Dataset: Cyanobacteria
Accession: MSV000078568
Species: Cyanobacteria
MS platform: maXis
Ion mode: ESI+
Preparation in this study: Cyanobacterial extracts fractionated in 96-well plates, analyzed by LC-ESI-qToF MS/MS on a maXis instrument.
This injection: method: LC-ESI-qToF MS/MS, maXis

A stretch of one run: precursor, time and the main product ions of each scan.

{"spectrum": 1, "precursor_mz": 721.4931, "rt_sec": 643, "Mz": [216.930, 226.947, 239.097, 355.191, 379.208, 389.236, 423.271, 439.265, 441.275, 495.567, 513.300, 514.305, 524.319, 525.325, 526.313, 606.314, 621.407, 622.412, 623.411, 652.508, 693.488, 694.496, 695.493, 718.555, 718.802, 719.489, 719.530, 721.493], "intensity": [7, 10, 6, 6, 7, 7, 16, 6, 9, 6, 20, 6, 24, 7, 7, 7, 51, 10, 10, 11, 23, 8, 9, 6, 6, 10, 15, 100]}

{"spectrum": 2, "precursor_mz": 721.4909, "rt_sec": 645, "Mz": [169.049, 191.816, 213.069, 226.951, 242.921, 362.921, 395.272, 423.276, 430.919, 438.521, 439.270, 447.907, 513.297, 524.311, 621.409, 622.411, 651.497, 653.459, 693.486, 694.488, 717.482, 717.539, 718.519, 718.815, 719.354, 719.491, 719.815, 721.495], "intensity": [7, 5, 7, 9, 6, 5, 6, 7, 16, 5, 6, 12, 8, 9, 32, 6, 5, 7, 10, 8, 5, 5, 5, 11, 5, 21, 7, 100]}

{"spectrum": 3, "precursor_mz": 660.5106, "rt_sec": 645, "Mz": [124.051, 135.119, 192.094, 250.898, 253.066, 315.216, 372.161, 419.385, 454.864, 456.842, 476.333, 511.810, 577.390, 592.815, 595.354, 628.482, 629.493, 630.497, 631.513, 657.467, 657.507, 657.557, 658.382, 658.497, 658.553, 658.649, 658.708, 660.516], "intensity": [6, 7, 6, 6, 8, 7, 7, 7, 7, 7, 7, 7, 7, 6, 8, 20, 11, 10, 9, 12, 7, 8, 6, 16, 7, 8, 7, 100]}

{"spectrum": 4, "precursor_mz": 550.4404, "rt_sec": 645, "Mz": [191.177, 209.074, 244.926, 246.217, 255.288, 278.281, 280.261, 299.355, 312.300, 330.229, 336.938, 352.896, 464.515, 481.239, 485.286, 490.430, 492.431, 516.512, 534.544, 543.878, 547.349, 547.440, 547.835, 548.240, 548.329, 548.427, 548.461, 550.439], "intensity": [4, 5, 4, 4, 4, 4, 4, 4, 4, 4, 4, 4, 4, 4, 4, 9, 4, 4, 4, 5, 4, 4, 8, 4, 4, 4, 6, 100]}

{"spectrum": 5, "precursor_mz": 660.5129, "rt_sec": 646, "Mz": [184.890, 193.022, 201.123, 266.133, 272.202, 303.152, 311.293, 319.171, 322.862, 346.785, 398.169, 454.873, 486.357, 498.891, 524.826, 559.410, 565.764, 576.593, 590.354, 593.351, 615.755, 620.381, 628.487, 629.486, 658.376, 658.511, 658.582, 660.518], "intensity": [15, 11, 9, 10, 9, 9, 9, 9, 8, 11, 10, 11, 10, 10, 13, 9, 9, 10, 9, 9, 9, 10, 19, 31, 9, 13, 13, 100]}

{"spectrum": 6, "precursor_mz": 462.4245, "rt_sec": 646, "Mz": [146.855, 158.962, 185.892, 213.881, 221.233, 222.974, 226.951, 228.262, 239.254, 275.171, 335.254, 380.357, 405.853, 435.418, 444.433, 458.162, 459.348, 460.121, 460.792, 462.427], "intensity": [5, 5, 5, 4, 5, 5, 13, 6, 5, 5, 7, 4, 4, 4, 4, 3, 9, 4, 5, 100]}

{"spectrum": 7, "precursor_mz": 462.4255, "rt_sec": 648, "Mz": [226.954, 265.967, 338.951, 350.996, 379.038, 393.260, 428.219, 430.920, 442.983, 449.782, 459.196, 459.801, 460.284, 460.417, 462.429], "intensity": [4, 4, 4, 4, 4, 4, 4, 4, 4, 4, 4, 4, 4, 4, 100]}

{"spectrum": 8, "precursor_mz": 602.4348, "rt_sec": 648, "Mz": [158.964, 161.060, 179.074, 185.083, 207.067, 225.075, 253.135, 276.156, 281.146, 299.160, 362.932, 432.256, 465.219, 467.338, 488.289, 488.319, 490.315, 493.286, 523.419, 534.605, 545.381, 586.879, 588.487, 596.813, 599.404, 600.426, 600.489, 602.438], "intensity": [23, 35, 18, 21, 48, 58, 18, 18, 17, 22, 30, 21, 19, 18, 32, 21, 22, 42, 18, 17, 40, 18, 24, 17, 30, 54, 37, 100]}

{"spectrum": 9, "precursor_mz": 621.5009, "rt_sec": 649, "Mz": [147.089, 183.211, 257.193, 282.823, 305.171, 340.354, 350.794, 352.902, 378.375, 392.242, 400.996, 405.921, 419.223, 420.889, 452.524, 465.201, 488.373, 514.063, 553.467, 559.720, 580.469, 583.392, 618.434, 619.398, 619.449, 619.517, 619.904, 621.505], "intensity": [6, 8, 7, 5, 7, 10, 7, 6, 5, 6, 5, 6, 7, 5, 8, 5, 6, 6, 6, 5, 5, 7, 6, 8, 12, 6, 7, 100]}

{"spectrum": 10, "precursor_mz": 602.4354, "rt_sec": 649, "Mz": [158.965, 165.053, 207.063, 221.192, 225.075, 226.951, 259.014, 275.131, 343.671, 348.239, 363.278, 378.188, 388.248, 400.335, 400.897, 490.311, 491.327, 491.712, 493.274, 523.414, 532.894, 545.381, 564.443, 599.441, 599.871, 600.418, 600.488, 602.437], "intensity": [9, 9, 30, 13, 21, 46, 9, 10, 11, 9, 9, 11, 9, 11, 9, 26, 22, 9, 10, 9, 9, 14, 10, 12, 11, 43, 9, 100]}

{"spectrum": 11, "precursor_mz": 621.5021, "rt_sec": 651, "Mz": [173.102, 216.795, 226.952, 254.120, 276.225, 282.893, 321.689, 336.929, 340.349, 364.253, 394.254, 420.780, 432.325, 492.343, 550.443, 555.655, 596.734, 601.673, 604.497, 617.459, 617.869, 618.412, 618.467, 618.496, 619.117, 619.440, 619.481, 621.505], "intensity": [6, 6, 14, 6, 5, 6, 6, 6, 11, 5, 5, 6, 5, 6, 21, 6, 6, 6, 8, 5, 5, 10, 16, 8, 5, 14, 16, 100]}

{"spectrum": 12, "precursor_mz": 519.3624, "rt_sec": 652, "Mz": [124.091, 145.114, 158.967, 166.091, 216.927, 226.957, 249.916, 260.103, 268.295, 270.269, 270.314, 284.294, 295.112, 313.357, 318.898, 370.739, 395.097, 396.186, 407.245, 408.238, 431.507, 448.355, 489.333, 498.908, 516.509, 516.943, 517.382, 519.365], "intensity": [3, 4, 3, 3, 4, 4, 3, 3, 3, 3, 19, 3, 3, 3, 3, 4, 3, 3, 5, 3, 3, 3, 3, 3, 7, 4, 6, 100]}

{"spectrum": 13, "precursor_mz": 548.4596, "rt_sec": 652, "Mz": [144.143, 154.157, 158.965, 213.015, 216.919, 243.959, 253.079, 262.181, 301.294, 309.330, 313.681, 346.793, 400.252, 402.693, 448.264, 450.838, 479.165, 490.390, 534.516, 534.573, 537.033, 544.948, 545.378, 546.373, 546.413, 546.453, 546.561, 548.465], "intensity": [5, 4, 4, 4, 3, 4, 4, 3, 3, 3, 3, 3, 3, 3, 4, 4, 4, 3, 4, 3, 4, 3, 5, 4, 5, 3, 5, 100]}

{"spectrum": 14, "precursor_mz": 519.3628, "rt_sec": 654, "Mz": [113.134, 155.013, 177.098, 216.931, 226.252, 245.949, 257.099, 269.308, 270.269, 270.316, 277.105, 282.312, 321.159, 327.286, 347.093, 378.369, 383.270, 407.239, 408.244, 412.354, 447.250, 449.175, 478.978, 502.366, 513.294, 517.379, 517.518, 519.367], "intensity": [2, 2, 3, 2, 2, 2, 2, 2, 2, 9, 2, 2, 2, 2, 2, 2, 2, 2, 3, 2, 3, 2, 2, 2, 2, 2, 2, 100]}

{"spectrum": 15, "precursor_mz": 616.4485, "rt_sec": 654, "Mz": [151.030, 163.122, 184.896, 221.086, 223.067, 223.144, 226.954, 247.982, 343.230, 361.359, 444.212, 473.333, 477.651, 497.307, 548.467, 549.470, 550.471, 551.469, 569.686, 570.448, 582.390, 590.283, 602.515, 613.245, 613.337, 613.432, 613.891, 614.481], "intensity": [4, 4, 4, 4, 4, 4, 4, 6, 4, 4, 4, 3, 5, 4, 100, 41, 13, 8, 5, 8, 5, 4, 4, 4, 5, 4, 5, 9]}

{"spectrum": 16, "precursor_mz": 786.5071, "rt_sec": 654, "Mz": [174.113, 226.952, 233.086, 263.131, 272.196, 277.156, 279.089, 280.096, 300.161, 301.188, 318.169, 346.170, 347.163, 353.166, 421.241, 430.904, 444.896, 461.324, 525.015, 548.461, 549.468, 554.368, 559.324, 614.368, 726.493, 729.536, 784.568, 786.509], "intensity": [12, 27, 16, 15, 10, 9, 34, 10, 10, 13, 26, 41, 18, 12, 12, 13, 12, 10, 10, 21, 19, 9, 17, 14, 30, 17, 11, 100]}

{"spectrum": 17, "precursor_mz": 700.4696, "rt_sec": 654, "Mz": [131.047, 158.964, 203.150, 206.116, 226.950, 227.957, 256.138, 302.124, 320.147, 361.234, 362.926, 416.202, 430.909, 498.909, 528.330, 529.335, 530.350, 548.467, 566.897, 588.345, 599.495, 633.498, 640.450, 641.463, 651.437, 669.954, 698.481, 700.478], "intensity": [7, 10, 7, 8, 12, 7, 11, 10, 15, 8, 16, 8, 36, 9, 18, 11, 7, 9, 13, 9, 8, 10, 24, 15, 8, 8, 7, 100]}

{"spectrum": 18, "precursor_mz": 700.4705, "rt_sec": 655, "Mz": [158.966, 159.962, 187.784, 200.143, 226.950, 228.136, 230.133, 246.152, 274.144, 294.937, 302.140, 320.147, 321.143, 362.929, 430.914, 448.951, 498.903, 528.331, 529.326, 566.899, 585.382, 588.354, 589.345, 640.456, 641.448, 645.422, 698.489, 700.476], "intensity": [31, 10, 11, 9, 38, 13, 11, 13, 13, 14, 23, 29, 12, 22, 27, 9, 13, 21, 14, 12, 13, 28, 10, 39, 32, 12, 21, 100]}

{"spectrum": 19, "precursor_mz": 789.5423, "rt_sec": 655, "Mz": [100.112, 158.966, 217.083, 233.075, 251.091, 261.074, 263.120, 279.085, 297.094, 314.345, 346.168, 425.268, 430.905, 462.212, 475.392, 519.360, 654.799, 667.480, 674.474, 678.426, 679.451, 726.476, 729.528, 730.523, 785.662, 786.518, 787.550, 789.547], "intensity": [9, 9, 13, 14, 12, 19, 11, 22, 12, 9, 9, 9, 10, 12, 10, 11, 10, 11, 9, 12, 11, 14, 16, 11, 9, 57, 32, 100]}

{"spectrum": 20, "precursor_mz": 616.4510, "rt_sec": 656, "Mz": [203.161, 226.957, 231.212, 314.874, 322.230, 329.249, 340.353, 345.161, 411.115, 420.733, 479.361, 548.466, 548.568, 549.466, 549.887, 550.473, 551.440, 570.445, 571.455, 576.235, 582.400, 582.914, 613.337, 613.430, 613.482, 613.551, 614.437, 614.646], "intensity": [8, 6, 6, 6, 6, 7, 6, 9, 6, 6, 6, 100, 7, 32, 6, 21, 6, 15, 11, 6, 7, 10, 7, 6, 6, 8, 10, 7]}

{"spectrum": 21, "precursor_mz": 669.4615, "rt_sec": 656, "Mz": [94.944, 158.962, 172.998, 178.087, 226.951, 244.139, 289.174, 357.202, 362.920, 387.289, 427.865, 430.915, 455.302, 456.314, 536.459, 537.446, 569.762, 600.452, 603.465, 640.425, 646.641, 660.796, 665.444, 666.471, 666.579, 666.979, 667.408, 669.465], "intensity": [7, 13, 8, 7, 26, 8, 8, 8, 12, 8, 7, 9, 7, 7, 11, 7, 9, 7, 7, 8, 11, 7, 9, 10, 7, 7, 10, 100]}

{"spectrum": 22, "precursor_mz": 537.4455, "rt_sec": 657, "Mz": [196.201, 200.951, 226.951, 241.145, 256.263, 273.099, 294.955, 336.930, 402.062, 403.963, 404.915, 406.299, 441.025, 453.782, 467.962, 472.796, 477.420, 507.938, 520.470, 521.480, 532.347, 534.447, 534.596, 535.338, 535.433, 535.567, 535.606, 537.449], "intensity": [4, 5, 5, 5, 5, 4, 4, 5, 4, 4, 4, 6, 4, 5, 4, 5, 4, 4, 5, 5, 5, 5, 5, 14, 6, 6, 10, 100]}

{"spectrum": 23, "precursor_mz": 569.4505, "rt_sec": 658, "Mz": [158.964, 226.951, 227.028, 227.951, 231.209, 243.191, 250.829, 280.275, 283.312, 294.942, 319.161, 356.344, 362.924, 363.927, 364.928, 374.172, 430.913, 469.335, 557.769, 561.224, 566.409, 566.606, 567.285, 567.368, 567.400, 567.437, 567.635, 569.452], "intensity": [12, 27, 3, 3, 3, 4, 5, 4, 4, 9, 4, 4, 17, 6, 3, 4, 8, 3, 3, 3, 4, 4, 4, 4, 7, 7, 5, 100]}

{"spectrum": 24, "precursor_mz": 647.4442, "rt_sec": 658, "Mz": [211.076, 226.951, 242.937, 281.142, 311.080, 334.205, 335.221, 340.149, 357.156, 359.197, 379.902, 435.347, 442.875, 443.217, 446.878, 535.324, 536.330, 537.357, 576.456, 611.919, 613.401, 614.462, 628.436, 628.481, 644.501, 645.375, 645.495, 647.448], "intensity": [6, 7, 6, 6, 9, 7, 6, 7, 6, 8, 6, 6, 6, 6, 6, 18, 6, 7, 7, 6, 6, 6, 6, 8, 19, 8, 8, 100]}

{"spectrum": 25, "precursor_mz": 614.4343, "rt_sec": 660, "Mz": [179.071, 202.871, 226.953, 243.235, 266.025, 338.837, 355.068, 368.993, 372.169, 461.425, 502.317, 503.310, 504.328, 548.462, 549.460, 558.455, 569.466, 570.463, 571.454, 582.391, 602.059, 611.182, 611.313, 611.424, 611.927, 612.418, 612.929, 614.436], "intensity": [18, 6, 6, 6, 6, 6, 7, 6, 8, 6, 29, 10, 6, 14, 9, 10, 9, 8, 12, 6, 6, 5, 6, 21, 40, 20, 6, 100]}

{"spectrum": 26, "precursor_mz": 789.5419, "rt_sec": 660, "Mz": [150.099, 160.892, 187.075, 188.083, 205.092, 233.081, 235.091, 238.134, 242.927, 251.089, 261.076, 263.138, 279.088, 280.094, 309.140, 346.173, 361.235, 528.438, 583.881, 618.405, 729.523, 785.564, 786.513, 787.429, 787.530, 787.580, 787.671, 789.548], "intensity": [9, 8, 10, 8, 12, 13, 8, 10, 10, 7, 18, 10, 52, 8, 8, 10, 11, 8, 12, 15, 9, 9, 8, 10, 29, 15, 11, 100]}

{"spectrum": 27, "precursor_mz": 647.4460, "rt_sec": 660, "Mz": [145.100, 207.071, 208.212, 211.203, 226.959, 276.129, 282.274, 282.308, 310.906, 335.235, 337.933, 359.192, 392.222, 392.289, 430.994, 442.874, 536.336, 555.491, 556.402, 569.452, 612.428, 613.544, 629.479, 643.435, 644.480, 644.602, 645.487, 647.446], "intensity": [9, 9, 10, 10, 10, 9, 10, 10, 9, 10, 9, 10, 10, 9, 9, 11, 9, 9, 11, 11, 17, 10, 9, 9, 11, 11, 17, 100]}

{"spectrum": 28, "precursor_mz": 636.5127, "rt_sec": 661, "Mz": [101.120, 158.965, 226.950, 288.277, 350.190, 362.925, 365.108, 385.868, 430.919, 451.298, 483.539, 498.898, 498.953, 500.461, 559.071, 569.452, 570.452, 573.457, 573.548, 579.434, 594.490, 598.393, 633.420, 633.491, 633.530, 634.433, 634.496, 636.518], "intensity": [7, 14, 53, 7, 6, 15, 6, 7, 26, 7, 6, 11, 6, 8, 8, 100, 20, 7, 6, 6, 7, 7, 25, 23, 10, 11, 7, 29]}

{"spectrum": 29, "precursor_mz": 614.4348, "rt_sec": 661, "Mz": [179.068, 184.890, 205.148, 286.014, 310.282, 316.112, 355.062, 372.174, 373.387, 390.183, 440.373, 441.317, 480.193, 480.276, 502.313, 503.314, 504.308, 532.867, 548.458, 558.422, 570.470, 610.404, 611.299, 611.422, 611.924, 611.972, 612.423, 614.439], "intensity": [4, 4, 4, 4, 4, 4, 4, 4, 4, 14, 5, 4, 4, 5, 16, 12, 5, 4, 25, 4, 7, 4, 4, 10, 8, 5, 9, 100]}

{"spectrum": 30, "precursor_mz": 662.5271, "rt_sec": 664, "Mz": [146.119, 168.141, 184.888, 214.156, 226.953, 234.150, 320.872, 331.247, 332.255, 352.897, 362.921, 430.920, 456.848, 478.344, 488.331, 511.411, 515.939, 524.830, 598.428, 601.504, 630.513, 631.501, 632.522, 659.386, 659.468, 659.526, 660.515, 662.531], "intensity": [8, 7, 7, 8, 11, 8, 11, 9, 7, 6, 16, 15, 9, 10, 7, 7, 10, 9, 7, 7, 14, 10, 19, 11, 8, 10, 8, 100]}

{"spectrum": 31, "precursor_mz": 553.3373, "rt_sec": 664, "Mz": [152.110, 154.130, 159.120, 213.082, 295.235, 324.075, 352.904, 353.211, 385.149, 386.158, 441.219, 455.311, 466.285, 497.018, 497.196, 497.279, 498.280, 499.285, 508.536, 550.357, 550.444, 550.578, 550.628, 551.050, 551.395, 551.457, 551.625, 551.812], "intensity": [7, 7, 8, 6, 7, 6, 7, 6, 6, 6, 11, 8, 7, 8, 7, 100, 60, 11, 9, 8, 10, 14, 30, 8, 10, 12, 19, 8]}

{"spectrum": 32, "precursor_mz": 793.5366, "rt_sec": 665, "Mz": [226.950, 234.089, 235.097, 251.093, 262.081, 269.099, 279.090, 307.233, 319.225, 320.871, 345.208, 431.098, 497.309, 506.320, 537.299, 550.485, 559.279, 568.513, 660.813, 725.512, 725.555, 726.538, 730.531, 731.517, 789.548, 790.548, 791.566, 793.546], "intensity": [8, 7, 10, 15, 9, 7, 8, 7, 14, 8, 7, 7, 24, 7, 10, 6, 7, 7, 7, 8, 11, 8, 10, 9, 23, 29, 16, 100]}

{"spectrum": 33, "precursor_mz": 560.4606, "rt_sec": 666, "Mz": [204.918, 214.152, 221.121, 227.956, 242.944, 246.821, 266.250, 271.199, 281.293, 283.175, 301.219, 302.983, 330.838, 362.930, 422.875, 423.128, 461.536, 483.369, 488.396, 490.399, 493.162, 505.309, 519.421, 543.213, 557.373, 558.557, 558.814, 560.466], "intensity": [2, 2, 2, 2, 2, 2, 3, 2, 2, 2, 2, 2, 2, 3, 2, 2, 2, 2, 2, 2, 2, 2, 2, 2, 2, 23, 2, 100]}

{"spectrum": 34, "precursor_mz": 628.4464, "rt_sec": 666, "Mz": [136.078, 218.919, 225.072, 226.953, 249.086, 264.124, 276.170, 296.286, 311.305, 340.360, 341.358, 387.297, 462.850, 560.463, 561.471, 562.468, 583.486, 584.464, 598.891, 614.503, 624.458, 624.619, 624.656, 625.289, 625.436, 625.627, 626.474, 628.445], "intensity": [9, 9, 10, 8, 8, 8, 9, 9, 10, 8, 8, 10, 8, 100, 45, 13, 8, 16, 10, 10, 8, 11, 10, 9, 11, 12, 11, 21]}

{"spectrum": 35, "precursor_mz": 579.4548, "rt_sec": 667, "Mz": [205.106, 226.918, 243.953, 259.315, 294.939, 317.908, 362.920, 372.186, 374.870, 379.924, 442.867, 450.509, 499.805, 518.569, 526.073, 530.515, 547.367, 554.598, 576.394, 576.483, 576.905, 576.982, 577.326, 577.383, 577.452, 577.531, 577.861, 579.462], "intensity": [2, 2, 2, 2, 2, 2, 3, 2, 2, 2, 2, 3, 2, 2, 2, 2, 2, 2, 5, 2, 2, 2, 2, 3, 3, 3, 2, 100]}

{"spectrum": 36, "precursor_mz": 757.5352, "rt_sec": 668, "Mz": [109.102, 158.963, 199.207, 228.208, 242.931, 259.927, 311.118, 314.331, 331.059, 334.210, 351.199, 354.889, 383.239, 388.852, 389.238, 415.334, 430.920, 481.307, 483.387, 520.411, 522.598, 557.381, 727.503, 754.495, 754.551, 755.454, 755.557, 757.545], "intensity": [6, 6, 6, 6, 9, 7, 6, 6, 6, 7, 6, 6, 8, 6, 8, 6, 11, 6, 6, 6, 6, 6, 8, 10, 9, 9, 23, 100]}

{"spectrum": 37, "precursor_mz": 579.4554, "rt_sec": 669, "Mz": [158.966, 184.069, 226.950, 242.928, 275.212, 308.232, 362.930, 388.771, 427.141, 447.903, 492.552, 517.446, 528.321, 536.567, 537.523, 547.340, 548.340, 560.534, 564.516, 569.306, 573.521, 576.379, 576.448, 577.369, 577.449, 577.515, 577.601, 579.459], "intensity": [3, 2, 3, 3, 2, 2, 2, 2, 2, 3, 3, 2, 2, 2, 3, 2, 3, 2, 3, 2, 2, 5, 3, 11, 8, 3, 3, 100]}

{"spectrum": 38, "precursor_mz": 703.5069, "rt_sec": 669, "Mz": [122.097, 124.844, 125.030, 158.965, 161.059, 177.066, 226.951, 227.951, 263.097, 346.786, 362.929, 363.933, 388.295, 430.914, 431.917, 479.264, 480.267, 517.301, 572.465, 591.382, 592.390, 669.470, 669.963, 700.486, 700.748, 701.394, 701.505, 703.512], "intensity": [6, 6, 6, 16, 6, 6, 40, 9, 7, 6, 20, 6, 7, 25, 10, 7, 9, 6, 16, 14, 10, 12, 9, 7, 8, 8, 24, 100]}

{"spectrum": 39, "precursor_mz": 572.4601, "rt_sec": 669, "Mz": [106.968, 143.082, 231.200, 241.046, 265.958, 270.983, 271.006, 275.271, 295.181, 308.257, 331.247, 369.958, 371.180, 403.432, 405.213, 420.794, 439.149, 508.391, 530.473, 532.345, 569.317, 569.447, 569.610, 570.066, 570.326, 570.510, 570.736, 572.465], "intensity": [4, 5, 4, 4, 4, 4, 4, 4, 4, 5, 6, 4, 4, 4, 4, 4, 4, 4, 5, 4, 6, 4, 5, 4, 8, 6, 5, 100]}

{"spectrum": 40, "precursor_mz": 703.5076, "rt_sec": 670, "Mz": [64.060, 158.965, 199.164, 205.089, 226.952, 286.800, 294.942, 303.201, 362.926, 367.141, 389.308, 430.916, 431.920, 432.914, 479.253, 481.258, 498.904, 569.457, 571.402, 572.407, 572.465, 591.387, 592.393, 669.484, 700.488, 701.394, 701.547, 703.511], "intensity": [4, 6, 4, 4, 30, 4, 6, 6, 11, 5, 7, 27, 4, 6, 7, 7, 6, 9, 7, 5, 13, 23, 10, 5, 6, 4, 11, 100]}

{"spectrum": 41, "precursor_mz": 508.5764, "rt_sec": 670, "Mz": [127.034, 144.074, 177.167, 226.941, 250.249, 256.263, 256.300, 267.167, 294.306, 311.290, 318.014, 328.198, 421.300, 423.198, 428.306, 432.355, 449.352, 469.334, 470.328, 474.286, 475.309, 479.248, 490.475, 492.252, 505.331, 505.815, 506.579, 508.582], "intensity": [4, 4, 3, 4, 5, 5, 5, 3, 4, 4, 3, 5, 4, 3, 3, 4, 4, 7, 7, 4, 3, 4, 4, 4, 5, 4, 6, 100]}

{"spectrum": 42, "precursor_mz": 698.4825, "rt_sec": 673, "Mz": [158.964, 226.950, 251.128, 253.073, 300.776, 302.182, 309.123, 311.296, 362.929, 387.300, 417.363, 430.914, 452.169, 493.112, 532.233, 566.892, 567.483, 571.410, 591.383, 599.484, 628.441, 630.507, 631.521, 634.884, 649.603, 664.930, 695.276, 698.480], "intensity": [44, 84, 16, 34, 19, 16, 16, 24, 37, 24, 16, 77, 17, 16, 16, 73, 16, 43, 16, 17, 16, 31, 24, 22, 17, 17, 20, 100]}

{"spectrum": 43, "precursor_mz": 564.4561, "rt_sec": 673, "Mz": [158.963, 199.144, 211.055, 226.893, 226.952, 242.174, 268.302, 282.312, 291.200, 294.936, 329.290, 362.924, 371.183, 407.309, 430.912, 431.910, 469.348, 491.426, 498.895, 532.338, 532.866, 561.401, 561.515, 562.349, 562.471, 562.531, 562.583, 564.456], "intensity": [28, 6, 6, 7, 50, 7, 6, 12, 6, 8, 6, 43, 8, 6, 31, 6, 6, 7, 11, 7, 8, 17, 6, 8, 9, 6, 7, 100]}

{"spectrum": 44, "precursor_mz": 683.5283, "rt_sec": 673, "Mz": [121.026, 152.031, 177.068, 249.114, 269.137, 270.150, 303.065, 308.909, 319.227, 358.217, 387.298, 388.297, 390.785, 414.761, 418.209, 447.901, 546.446, 547.452, 548.494, 550.471, 551.490, 566.899, 615.122, 635.885, 662.416, 680.915, 681.508, 683.533], "intensity": [4, 4, 4, 5, 4, 4, 4, 5, 9, 4, 32, 27, 4, 4, 4, 4, 5, 4, 5, 8, 4, 7, 4, 4, 4, 4, 4, 100]}

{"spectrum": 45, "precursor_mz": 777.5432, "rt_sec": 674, "Mz": [199.051, 226.045, 226.951, 251.172, 265.967, 277.182, 285.170, 301.175, 355.319, 370.210, 421.348, 426.293, 430.911, 436.955, 494.572, 503.109, 572.476, 578.385, 708.535, 734.566, 773.556, 774.605, 774.875, 775.466, 775.506, 775.583, 775.879, 777.547], "intensity": [4, 4, 7, 4, 5, 4, 4, 4, 4, 4, 4, 4, 4, 5, 4, 4, 4, 4, 5, 4, 4, 6, 14, 4, 5, 9, 13, 100]}

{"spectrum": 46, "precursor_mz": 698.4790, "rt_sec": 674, "Mz": [158.964, 178.073, 225.080, 226.950, 292.223, 311.296, 323.230, 362.922, 388.295, 423.893, 430.915, 431.924, 473.327, 479.273, 562.483, 564.456, 565.463, 566.889, 571.421, 591.380, 625.660, 661.915, 669.452, 682.530, 683.530, 695.508, 696.507, 698.489], "intensity": [15, 16, 15, 83, 19, 16, 16, 23, 16, 18, 26, 19, 17, 15, 17, 28, 23, 52, 21, 47, 17, 17, 17, 19, 15, 100, 38, 66]}

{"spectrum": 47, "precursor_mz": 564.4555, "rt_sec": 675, "Mz": [153.093, 158.964, 226.951, 231.202, 235.171, 254.247, 264.279, 294.938, 295.002, 343.144, 362.925, 365.923, 430.911, 454.876, 478.480, 490.424, 491.426, 495.328, 529.395, 538.102, 547.533, 557.421, 562.344, 562.413, 562.461, 562.512, 562.588, 564.459], "intensity": [3, 6, 10, 3, 3, 3, 3, 7, 2, 3, 20, 3, 5, 3, 3, 6, 4, 3, 3, 2, 3, 2, 5, 3, 3, 3, 2, 100]}

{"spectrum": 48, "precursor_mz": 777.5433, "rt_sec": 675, "Mz": [158.967, 200.960, 226.952, 234.893, 242.929, 269.954, 271.129, 276.196, 328.925, 426.194, 437.155, 491.363, 522.636, 534.591, 545.263, 634.988, 646.536, 647.541, 708.191, 709.577, 712.514, 735.597, 773.590, 774.881, 775.615, 775.878, 776.027, 777.545], "intensity": [14, 7, 20, 6, 12, 8, 6, 7, 7, 6, 8, 7, 7, 7, 8, 7, 14, 6, 6, 8, 6, 7, 10, 8, 7, 10, 7, 100]}

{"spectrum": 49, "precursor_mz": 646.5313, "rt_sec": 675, "Mz": [122.092, 157.183, 163.042, 205.051, 252.925, 316.833, 326.868, 329.174, 331.884, 340.220, 371.178, 405.292, 421.271, 446.870, 463.435, 476.332, 509.216, 579.592, 587.428, 604.508, 642.386, 643.385, 643.438, 643.499, 644.490, 644.519, 645.006, 646.532], "intensity": [10, 10, 12, 11, 10, 11, 10, 11, 9, 9, 11, 10, 10, 9, 10, 10, 11, 11, 14, 10, 11, 15, 10, 14, 27, 31, 10, 100]}

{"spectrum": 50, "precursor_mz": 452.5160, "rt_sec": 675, "Mz": [158.959, 171.142, 178.989, 228.066, 250.869, 256.294, 266.327, 315.177, 343.232, 352.812, 355.428, 371.159, 385.028, 385.178, 388.840, 389.300, 408.495, 410.347, 413.210, 413.271, 436.477, 438.858, 450.355, 450.400, 452.519], "intensity": [5, 6, 5, 7, 6, 7, 6, 6, 8, 5, 7, 6, 5, 6, 7, 5, 5, 5, 7, 5, 6, 5, 4, 5, 100]}

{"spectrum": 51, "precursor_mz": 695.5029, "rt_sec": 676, "Mz": [181.049, 184.066, 213.134, 226.950, 253.072, 294.943, 298.733, 309.135, 311.299, 320.859, 327.144, 353.266, 359.250, 365.231, 420.887, 422.891, 439.262, 440.270, 513.308, 551.391, 637.458, 691.458, 692.488, 692.798, 693.349, 693.485, 693.524, 695.506], "intensity": [2, 2, 3, 5, 4, 3, 3, 4, 3, 2, 3, 3, 2, 7, 4, 3, 5, 3, 2, 3, 2, 3, 5, 7, 3, 4, 4, 100]}
